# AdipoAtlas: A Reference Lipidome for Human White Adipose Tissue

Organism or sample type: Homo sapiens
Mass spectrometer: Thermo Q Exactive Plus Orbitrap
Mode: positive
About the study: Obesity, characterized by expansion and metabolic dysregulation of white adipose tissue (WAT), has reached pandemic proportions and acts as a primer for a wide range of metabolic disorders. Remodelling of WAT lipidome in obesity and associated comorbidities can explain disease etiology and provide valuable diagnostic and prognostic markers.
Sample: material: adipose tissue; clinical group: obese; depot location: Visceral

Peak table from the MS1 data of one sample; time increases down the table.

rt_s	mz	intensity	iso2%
186	214.084	2.7e5	-
186	164.092	2.1e5	-
187	176.093	6.6e5	-
187	217.119	4.0e5	-
187	161.082	3.4e5	-
187	231.135	3.4e5	-
187	229.120	3.1e5	-
187	216.124	2.1e5	-
187	235.119	1.3e6	-
187	346.707	4.9e5	-
188	362.759	6.4e5	-
188	333.192	3.5e5	-
189	167.093	3.6e5	-
189	219.135	3.5e5	-
189	175.098	3.1e5	-
189	218.140	2.7e5	-
189	151.098	1.8e6	-
189	153.113	1.7e6	-
189	165.113	1.2e6	-
189	167.129	7.4e5	-
189	192.124	7.4e5	-
189	242.175	6.4e5	-
189	194.140	5.0e5	-
189	355.721	4.9e5	-
189	179.129	4.4e5	-
189	204.124	4.1e5	-
189	155.129	4.0e5	-
189	206.140	3.7e5	-
189	152.118	3.6e5	-
189	179.093	3.1e5	-
189	169.145	3.1e5	-
189	163.969	2.8e5	-
189	169.108	2.7e5	-
189	181.145	2.5e5	-
189	198.996	2.3e5	-
191	355.220	1.4e6	-
191	692.406	9.5e5	7
191	188.092	7.2e5	-
191	327.211	5.3e5	-
191	318.196	2.5e5	-
